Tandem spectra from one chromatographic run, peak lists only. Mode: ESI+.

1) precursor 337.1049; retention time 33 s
m/z	rel_int
84.038	36
90.057	34
116.046	30
121.068	26
134.076	30
167.094	44
167.114	34
177.054	47
178.053	48
183.050	26
219.022	30
238.040	34
250.846	26
259.021	46
259.971	43
273.032	30
276.923	27
279.133	27
286.022	41
291.055	27
309.186	30
311.691	34
313.204	26
335.083	23
337.104	999

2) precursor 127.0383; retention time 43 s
m/z	rel_int
84.959	282
118.212	55
125.532	53
127.039	999

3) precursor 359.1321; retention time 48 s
m/z	rel_int
83.084	999
84.087	167
105.031	80
133.061	49
149.066	80
153.019	57
155.947	53
163.075	171
180.046	77
180.070	208
181.070	126
188.987	53
191.030	49
198.077	135
199.077	41
204.047	63
224.026	41
254.002	43
263.230	43
270.936	63
272.054	116
291.012	49
293.025	98
294.036	73
303.126	47
334.021	59
338.063	84
350.026	69

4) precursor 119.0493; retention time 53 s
m/z	rel_int
78.982	942
91.051	514
96.996	514
119.053	999

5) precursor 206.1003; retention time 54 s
m/z	rel_int
117.056	33
118.066	143
130.065	29
132.080	72
142.065	24
144.079	101
146.061	327
147.063	32
159.093	108
170.060	57
188.070	999
189.074	110
206.102	23

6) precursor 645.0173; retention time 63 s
m/z	rel_int
80.948	229
115.040	301
127.040	241
178.020	241
226.013	325
292.987	217
295.989	289
311.892	217
323.027	325
408.850	325
418.958	229
426.899	265
429.145	301
437.059	289
460.810	265
467.939	241
470.832	217
471.930	253
491.392	433
503.965	217
516.026	217
525.126	217
543.545	337
556.035	277
623.292	397
627.359	193
637.042	205
645.016	999

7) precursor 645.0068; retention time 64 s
m/z	rel_int
136.066	595
198.977	489
243.108	744
291.043	489
337.104	340
342.000	595
353.384	510
365.115	340
382.881	574
399.381	404
415.944	468
439.515	744
445.374	850
447.003	616
495.526	340
499.856	404
536.974	744
542.595	446
543.178	722
561.105	383
618.721	702
622.084	361
623.056	999
642.745	638

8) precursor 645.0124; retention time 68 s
m/z	rel_int
173.977	843
214.079	687
256.055	656
298.065	656
307.259	531
337.111	562
339.957	999
346.913	781
348.937	718
377.937	656
380.839	593
384.895	625
438.915	812
447.068	999
453.040	749
457.692	937
462.965	843
471.017	562
490.548	874
495.903	812
516.979	718
528.606	874
541.966	906
544.988	625
569.148	718
603.703	999
622.043	656
643.285	625

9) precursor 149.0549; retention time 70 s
m/z	rel_int
88.075	446
99.004	510
105.015	425
105.035	999
125.004	404
125.022	553
132.104	723

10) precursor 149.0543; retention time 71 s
m/z	rel_int
84.044	313
95.047	283
105.036	999
107.021	522
126.999	253
128.017	298
134.039	358
140.946	313

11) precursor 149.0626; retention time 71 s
m/z	rel_int
84.961	98
97.076	55
105.032	81
109.077	76
122.030	117
127.012	69
128.023	76
130.085	43
132.005	50
138.028	79
149.059	999

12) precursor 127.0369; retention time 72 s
m/z	rel_int
80.051	69
84.959	568
102.977	58
108.989	61
109.029	53
114.970	61
116.999	69
120.981	71
127.038	999

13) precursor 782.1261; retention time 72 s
m/z	rel_int
144.052	65
144.081	999
161.090	90
161.107	310
225.930	86
339.870	72
357.035	65
389.096	96
396.838	96
449.858	79
476.829	72
519.242	76
547.104	83
548.851	134
565.078	131
578.866	100
601.859	72
602.300	72
622.029	183
623.035	76
623.309	117
625.092	76
629.564	72
631.413	110
644.010	145
657.880	124
689.342	110
731.526	76

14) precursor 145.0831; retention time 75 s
m/z	rel_int
84.078	173
99.045	545
101.961	149
102.970	421
104.043	355
106.025	372
109.029	149
116.929	248
117.060	182
117.073	173
118.036	248
118.084	239
120.981	182
121.032	264
121.989	281
122.016	528
123.899	281
126.053	231
127.039	256
128.050	495
140.033	182
142.027	272
142.103	157
143.081	256
145.080	999

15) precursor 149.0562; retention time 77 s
m/z	rel_int
105.032	172
111.022	97
126.995	54
139.028	59
149.059	999

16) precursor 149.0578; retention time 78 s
m/z	rel_int
95.047	58
97.007	58
106.033	67
126.012	125
127.001	67
130.005	47
130.087	122
132.006	125
133.012	53
138.001	58
138.031	58
146.032	72
149.062	999

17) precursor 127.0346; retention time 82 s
m/z	rel_int
84.960	999
85.966	139
102.971	655
107.949	139
109.028	291
110.060	139
120.977	126

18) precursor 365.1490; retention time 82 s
m/z	rel_int
84.043	628
173.888	571
175.119	600
213.086	714
256.994	485
263.081	657
265.117	657
276.984	657
280.115	571
285.040	657
288.896	543
294.067	657
301.251	628
318.025	514
318.989	856
337.053	514
337.203	457
340.172	999
346.040	742
356.166	457
357.221	571
360.895	600
363.244	600

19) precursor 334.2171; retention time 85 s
m/z	rel_int
106.036	182
119.048	318
121.059	154
124.989	145
146.064	154
149.056	999
151.065	372
174.947	209
176.939	182
179.060	182
185.983	191
201.010	354
204.106	218
206.067	200
206.117	173
244.045	363
244.124	154
245.168	263
249.784	327
250.939	209
318.216	218
332.216	173
334.212	554

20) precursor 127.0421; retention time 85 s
m/z	rel_int
84.957	315
99.044	52
108.046	66
109.014	52
120.980	119
124.027	78
127.039	999

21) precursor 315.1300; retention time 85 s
m/z	rel_int
86.099	42
105.032	158
149.033	70
149.061	999
150.067	267
161.023	60
174.912	73
186.922	46
191.065	48
197.952	42
210.973	35
219.016	31
226.929	31
241.966	52
244.982	70
288.083	50
294.918	48
294.967	46
295.020	37
311.915	33

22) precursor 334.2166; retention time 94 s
m/z	rel_int
105.037	77
105.045	90
119.048	90
121.106	128
134.091	120
147.045	278
148.089	102
149.059	999
182.996	128
188.178	107
190.105	85
204.101	162
206.118	222
206.154	77
207.951	68
228.933	128
279.213	73
282.003	98
282.026	90
290.920	179
295.057	77
300.035	90
308.896	94
332.218	149
334.215	269

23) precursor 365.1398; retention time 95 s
m/z	rel_int
120.995	470
163.069	372
169.067	372
190.043	999
195.968	490
197.132	313
199.035	431
208.030	450
208.973	392
221.945	411
243.986	431
245.150	411
287.165	549
319.170	353
321.034	627
336.944	333
337.218	333
341.063	353

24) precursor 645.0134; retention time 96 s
m/z	rel_int
85.031	336
192.939	168
216.957	159
217.968	186
252.934	292
252.989	203
258.926	150
314.914	362
318.900	212
320.868	221
332.404	203
337.107	309
343.898	274
344.983	168
368.917	221
374.968	194
446.037	159
447.686	230
465.461	283
468.710	256
485.431	256
491.036	212
532.036	256
555.555	292
569.061	230
571.928	230
591.646	212
645.014	999

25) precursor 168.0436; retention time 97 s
m/z	rel_int
84.959	999
102.950	60
102.971	200
109.102	100
113.955	90
116.932	104
120.877	110
120.985	107
123.080	63
125.087	67
125.989	110
126.972	57
141.053	77
142.891	57
144.001	297
144.978	57
149.974	87
162.007	551
165.006	57

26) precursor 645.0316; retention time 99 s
m/z	rel_int
147.047	631
171.049	500
274.957	631
278.969	579
289.067	473
289.103	473
312.025	762
337.065	552
337.101	762
349.011	579
358.856	552
383.167	552
396.933	552
403.431	500
415.929	999
422.071	710
431.974	658
478.574	684
487.244	500
493.867	684
510.956	658
511.160	605
524.226	710
525.783	894
537.002	552
560.884	921
602.021	552
642.094	710

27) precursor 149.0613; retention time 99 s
m/z	rel_int
105.033	154
132.005	50
135.046	86
149.062	999

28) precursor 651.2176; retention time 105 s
m/z	rel_int
162.056	40
188.066	40
333.047	57
337.029	119
337.104	999
338.068	74
338.109	133
339.086	44
339.111	42
355.954	45
360.098	42
383.091	51
413.089	47
437.037	42
443.066	61
458.503	82
474.106	61
536.875	40
540.914	55
544.085	70
546.050	57
546.981	42
557.115	49
564.828	61
577.869	55
606.764	55
607.238	47
619.957	51

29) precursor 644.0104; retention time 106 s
m/z	rel_int
204.087	44
215.027	86
295.916	50
323.025	55
337.109	52
337.207	69
339.225	50
355.218	58
357.904	58
387.129	47
405.351	83
423.949	77
459.000	80
467.933	94
480.558	55
492.054	88
493.328	61
501.906	86
516.869	50
517.836	50
528.911	72
532.071	63
555.438	63
585.767	47
609.956	63
622.032	47
642.011	61
644.014	999

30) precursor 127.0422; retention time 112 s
m/z	rel_int
84.959	312
93.009	47
99.094	73
109.027	131
127.040	999

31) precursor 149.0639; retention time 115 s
m/z	rel_int
77.035	68
78.008	81
101.978	68
105.034	233
130.055	120
131.932	87
132.002	61
147.031	107
149.061	999

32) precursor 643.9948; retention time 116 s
m/z	rel_int
134.069	550
214.974	428
219.005	387
228.090	428
247.922	510
255.933	489
296.037	449
336.957	469
364.866	489
377.104	387
396.952	469
398.924	428
405.470	347
427.943	347
478.054	999
483.048	408
500.176	347
506.889	367
509.029	550
527.486	510
533.100	428
546.161	550
551.079	836
554.292	510
560.434	469
608.107	550
610.260	796
612.038	489

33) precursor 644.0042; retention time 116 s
m/z	rel_int
126.057	75
164.958	58
177.024	58
203.032	75
287.048	70
309.044	68
312.089	73
317.174	53
397.185	73
410.877	73
443.430	68
450.159	55
451.545	75
456.011	85
462.688	58
486.010	55
496.959	58
511.216	65
513.373	88
516.537	58
517.984	63
534.874	58
557.533	63
580.227	68
640.198	73
641.008	70
641.500	118
644.014	999

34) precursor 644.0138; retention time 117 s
m/z	rel_int
85.028	68
163.062	51
179.001	68
234.922	58
247.055	65
331.025	68
337.062	92
338.098	48
387.663	77
397.929	75
410.930	63
433.890	85
443.075	73
457.110	68
467.947	73
473.763	51
479.861	58
481.148	70
506.957	51
512.726	82
533.102	65
581.162	58
587.766	53
602.032	56
622.001	58
641.041	128
641.611	58
644.011	999

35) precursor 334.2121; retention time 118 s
m/z	rel_int
101.070	84
102.048	94
119.046	84
131.041	87
133.084	78
147.046	410
149.060	999
150.057	171
156.096	74
163.033	74
179.104	113
188.178	142
204.113	129
204.956	103
208.940	81
212.017	84
218.107	91
228.038	97
230.019	107
238.989	129
257.971	97
259.019	107
260.870	91
282.926	145
290.973	78
302.052	113
304.106	103
334.209	886

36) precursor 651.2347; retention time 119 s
m/z	rel_int
84.083	90
138.048	66
144.067	83
253.057	69
258.982	69
316.856	69
337.033	66
337.106	999
338.087	101
339.059	66
339.104	62
369.443	101
379.043	80
394.973	59
412.254	118
419.253	80
420.895	73
451.209	90
485.143	73
486.897	101
499.669	76
514.937	80
515.482	97
549.021	62
576.090	80
601.024	94
607.848	97
613.090	90

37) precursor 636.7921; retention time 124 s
m/z	rel_int
84.041	189
126.059	302
127.040	74
138.054	486
144.067	272
186.074	338
204.015	88
204.088	999
205.083	93
226.115	77
261.127	85
267.051	121
329.004	77
350.083	82
359.372	88
366.152	74
366.193	77
392.292	91
460.253	107
464.416	91
491.530	77
512.950	91
545.100	82
558.095	91
565.034	80
572.743	91
588.123	102
596.315	118

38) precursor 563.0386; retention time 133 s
m/z	rel_int
116.025	63
140.068	65
156.012	70
208.038	75
210.901	81
211.035	70
236.068	78
253.997	73
254.189	68
267.093	65
271.185	101
292.969	63
293.012	999
293.129	88
293.989	70
294.019	244
295.007	88
311.049	68
355.238	75
369.012	86
369.052	68
387.039	81
441.455	98
463.056	73
476.481	70
487.937	63
520.990	73
553.047	78

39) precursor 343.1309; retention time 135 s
m/z	rel_int
86.097	128
87.043	38
102.088	51
117.073	46
121.060	29
130.053	48
143.071	29
149.969	51
163.054	53
163.076	241
164.090	61
177.025	50
189.167	29
200.185	29
217.084	40
239.123	45
241.079	45
251.121	37
273.001	37
280.943	35
283.068	38
286.099	38
287.021	38
288.041	30
295.218	42
323.106	34
341.151	64
343.134	999

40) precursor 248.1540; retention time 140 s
m/z	rel_int
91.054	306
112.095	122
112.114	479
113.063	95
119.046	228
120.054	241
129.139	336
147.045	999
148.051	180
155.120	166
156.121	180
172.950	88
182.049	99
182.077	109
190.020	88
204.103	129
207.079	92
210.104	119
211.076	95
212.121	88
215.026	88
219.142	136
225.091	938
226.096	133
229.203	591
239.109	187
241.052	119
248.151	336

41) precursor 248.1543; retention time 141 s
m/z	rel_int
88.019	79
105.073	90
107.049	217
112.110	384
119.047	119
120.058	178
123.047	152
127.126	82
129.139	325
131.051	152
132.076	102
135.046	79
147.044	999
148.052	133
155.120	325
206.029	76
210.068	141
212.180	155
213.095	85
225.059	79
225.090	658
225.967	76
226.096	200
228.980	90
229.202	265
230.204	189
231.087	79
241.048	82

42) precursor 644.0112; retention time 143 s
m/z	rel_int
115.036	84
183.144	87
195.109	70
201.813	122
209.987	81
257.025	70
261.006	61
285.128	75
307.951	110
348.095	64
351.699	75
352.393	72
364.125	64
387.740	81
397.892	67
399.108	61
419.029	87
438.651	78
465.178	72
483.984	61
518.904	64
529.080	64
548.651	70
564.507	67
576.569	67
624.039	72
638.290	98
644.011	999

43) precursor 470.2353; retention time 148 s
m/z	rel_int
117.039	114
135.046	161
145.029	139
147.043	110
153.023	117
163.040	999
164.044	154
220.100	703
233.059	110
237.130	161
252.018	99
265.100	102
265.147	114
269.883	99
274.073	102
290.186	102
291.172	392
292.182	121
306.049	99
307.015	110
308.196	685
309.200	205
310.207	114
339.224	106
341.668	106
398.128	106
408.148	102
459.723	102

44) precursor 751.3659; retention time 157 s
m/z	rel_int
126.057	189
138.055	537
168.068	508
186.075	358
199.109	241
204.088	846
227.184	163
274.091	91
292.117	98
294.171	98
312.194	101
331.185	133
364.767	91
366.136	999
367.147	179
398.259	91
419.008	91
423.951	124
426.235	107
472.542	104
545.039	98
545.295	319
617.576	111
630.545	94
670.280	94
670.342	111
742.368	130
748.395	104

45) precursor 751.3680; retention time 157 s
m/z	rel_int
126.060	106
138.054	300
144.063	69
163.062	44
168.065	207
169.071	61
180.066	55
181.097	73
186.077	151
187.143	58
199.114	95
199.179	52
204.087	409
205.092	44
312.202	73
316.976	42
329.180	53
366.140	999
367.137	56
417.084	44
527.289	56
545.293	253
546.300	124
547.302	74
589.314	59
590.326	43
670.352	53
670.849	117

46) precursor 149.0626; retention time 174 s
m/z	rel_int
98.016	68
104.011	87
105.036	44
122.022	77
126.997	41
132.005	44
149.060	999

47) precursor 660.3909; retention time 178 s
m/z	rel_int
129.105	270
138.030	105
145.050	83
174.051	89
175.107	108
187.914	92
203.102	83
226.152	157
232.931	108
275.171	83
308.185	98
321.904	98
327.209	123
334.090	86
345.044	83
355.202	98
356.027	89
402.171	89
402.245	98
441.130	92
445.893	108
515.615	86
537.376	86
551.004	86
587.785	86
640.191	95
651.280	92
660.393	999

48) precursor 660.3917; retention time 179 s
m/z	rel_int
84.081	102
107.053	79
150.068	85
180.087	76
200.934	74
203.105	119
228.134	181
257.155	82
259.080	76
259.105	76
298.174	130
299.205	85
309.011	76
316.156	76
339.130	76
347.128	99
374.012	85
400.257	85
412.230	102
459.293	91
486.301	88
501.304	113
529.297	91
530.289	136
574.084	79
657.368	79
657.791	122
660.393	999

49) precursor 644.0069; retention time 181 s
m/z	rel_int
109.018	87
146.065	118
147.078	80
189.110	90
214.050	97
219.117	83
230.084	104
230.122	80
242.132	76
282.131	121
287.220	94
288.004	87
325.079	76
371.438	76
378.137	90
387.219	76
411.162	87
420.247	118
464.900	94
473.154	76
480.981	80
483.014	94
502.862	80
572.083	97
593.171	90
603.516	87
641.347	80
644.011	999

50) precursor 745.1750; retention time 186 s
m/z	rel_int
152.042	70
181.101	59
185.096	59
199.108	64
246.927	59
262.978	112
265.839	84
268.094	59
275.055	81
288.088	59
293.014	78
300.027	76
311.047	67
346.028	73
358.124	62
390.977	78
416.164	76
532.285	73
557.042	73
558.000	81
593.541	87
609.108	87
623.184	81
629.643	78
644.018	104
665.300	64
718.449	92
745.178	999

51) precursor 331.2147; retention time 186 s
m/z	rel_int
85.026	91
97.026	51
108.045	54
110.024	71
119.053	108
125.087	49
134.108	80
137.080	74
149.060	999
151.159	54
163.062	91
174.903	86
197.115	60
217.055	60
243.144	108
248.188	68
256.157	103
265.141	49
273.145	51
281.037	51
282.068	51
283.103	111
288.193	54
290.892	60
294.099	54
300.936	91
302.014	80
329.195	106

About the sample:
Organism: Homo sapiens
Mass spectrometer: impact
Preparation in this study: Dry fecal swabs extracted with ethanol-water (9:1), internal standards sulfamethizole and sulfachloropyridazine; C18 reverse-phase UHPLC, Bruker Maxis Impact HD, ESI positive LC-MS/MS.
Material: feces
Extract: ethanol-water (9:1)
Method: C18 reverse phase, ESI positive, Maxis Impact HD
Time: day 12
Clinical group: healthy
Study: Malawi Legume Study
